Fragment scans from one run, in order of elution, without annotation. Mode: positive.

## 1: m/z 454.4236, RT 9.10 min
217.148 / 28; 226.214 / 100;
227.214 / 26; 244.185 / 27;
244.226 / 39; 249.052 / 27;
254.207 / 20; 254.248 / 21;
255.250 / 15; 267.158 / 17;
337.102 / 16; 345.160 / 15;
429.258 / 27; 452.407 / 15;
452.513 / 26; 454.421 / 31

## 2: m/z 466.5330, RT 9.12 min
115.100 / 25; 124.091 / 21;
126.065 / 24; 133.087 / 32;
152.005 / 5; 173.151 / 29;
223.060 / 15; 226.254 / 8;
234.079 / 25; 241.099 / 19;
244.254 / 20; 275.129 / 15;
377.368 / 24; 417.225 / 16;
451.383 / 13; 464.732 / 7;
466.536 / 100

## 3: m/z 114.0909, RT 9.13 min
111.423 / 7; 114.090 / 100

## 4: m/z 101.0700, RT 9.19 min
101.071 / 100

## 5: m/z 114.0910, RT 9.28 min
83.061 / 12; 114.091 / 100

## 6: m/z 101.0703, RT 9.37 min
100.078 / 15; 100.113 / 15;
101.070 / 100

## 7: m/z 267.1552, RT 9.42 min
129.052 / 23; 169.158 / 28;
171.114 / 22; 183.134 / 18;
191.108 / 17; 209.119 / 23;
249.145 / 55; 267.157 / 100

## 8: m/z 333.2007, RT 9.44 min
105.033 / 36; 135.082 / 16;
148.828 / 9; 149.058 / 100;
160.072 / 18; 164.078 / 19;
209.133 / 23; 265.140 / 17;
279.221 / 14; 296.193 / 14;
311.979 / 7; 331.206 / 27;
333.199 / 30

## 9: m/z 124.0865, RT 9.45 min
123.091 / 10; 124.087 / 100;
124.180 / 2; 124.236 / 2

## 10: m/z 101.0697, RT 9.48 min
85.021 / 20; 101.069 / 100

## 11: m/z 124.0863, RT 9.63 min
123.099 / 12; 124.036 / 5;
124.087 / 100; 124.114 / 8;
124.138 / 5

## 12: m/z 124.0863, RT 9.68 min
84.042 / 2; 124.086 / 100

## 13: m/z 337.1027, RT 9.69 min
80.944 / 5; 89.062 / 7;
101.058 / 14; 113.133 / 3;
213.109 / 9; 243.234 / 3;
335.186 / 6; 335.221 / 7;
337.103 / 100

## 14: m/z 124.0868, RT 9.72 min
105.953 / 6; 124.087 / 100

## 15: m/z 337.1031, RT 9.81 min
105.092 / 10; 151.101 / 11;
193.064 / 3; 335.180 / 15;
335.291 / 5; 337.105 / 100

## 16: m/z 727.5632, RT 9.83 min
135.112 / 9; 227.199 / 8;
229.206 / 6; 243.151 / 7;
255.227 / 5; 256.239 / 10;
269.249 / 6; 309.238 / 7;
388.797 / 6; 455.332 / 6;
560.527 / 7; 561.425 / 6;
561.461 / 10; 639.942 / 6;
642.973 / 5; 685.689 / 6;
698.951 / 6; 702.415 / 5;
723.584 / 7; 724.002 / 11;
724.200 / 9; 724.528 / 6;
724.596 / 7; 725.476 / 6;
725.532 / 6; 725.589 / 15;
725.675 / 5; 727.568 / 100

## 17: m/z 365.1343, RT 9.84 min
133.087 / 7; 211.936 / 5;
305.217 / 8; 306.074 / 4;
307.197 / 4; 308.021 / 4;
309.137 / 4; 321.174 / 8;
349.277 / 3; 363.123 / 6;
363.214 / 8; 365.137 / 100

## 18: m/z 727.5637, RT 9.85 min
97.068 / 16; 117.092 / 15;
123.131 / 11; 141.072 / 12;
173.147 / 12; 174.160 / 9;
217.199 / 12; 227.201 / 10;
228.206 / 9; 256.235 / 10;
317.218 / 9; 337.115 / 9;
360.744 / 11; 462.277 / 10;
560.492 / 9; 562.441 / 11;
602.442 / 9; 631.431 / 11;
657.359 / 9; 673.934 / 9;
677.475 / 10; 717.447 / 10;
724.511 / 12; 724.623 / 13;
725.138 / 15; 725.585 / 14;
725.836 / 10; 727.568 / 100

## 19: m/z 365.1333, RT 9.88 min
80.951 / 6; 141.163 / 6;
164.086 / 3; 195.126 / 6;
249.144 / 4; 277.146 / 5;
293.274 / 6; 295.862 / 6;
349.192 / 5; 362.725 / 2;
363.183 / 10; 363.231 / 6;
365.137 / 100

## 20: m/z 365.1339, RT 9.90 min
93.105 / 2; 233.088 / 5;
243.105 / 7; 260.136 / 11;
307.152 / 8; 317.218 / 13;
328.205 / 6; 347.300 / 7;
365.136 / 100

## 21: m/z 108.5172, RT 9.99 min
74.935 / 52; 78.997 / 31;
79.015 / 26; 80.992 / 24;
86.003 / 37; 88.005 / 69;
89.004 / 17; 89.962 / 37;
91.011 / 37; 91.961 / 29;
97.007 / 30; 98.011 / 100;
99.010 / 35; 99.986 / 30;
100.018 / 34; 104.047 / 30;
106.010 / 37

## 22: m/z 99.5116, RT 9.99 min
74.942 / 80; 76.933 / 43;
79.018 / 100; 80.931 / 32;
88.004 / 82; 90.008 / 57;
91.022 / 77; 92.936 / 86;
97.007 / 57; 97.025 / 64;
97.953 / 43

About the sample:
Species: Homo sapiens
Acquired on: maXis
Run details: clinical group: healthy; material: skin swab, armpit; time: Week 12; method: reverse phase C18, positive ESI, Maxis Impact II
Study: Lululemon clothes study
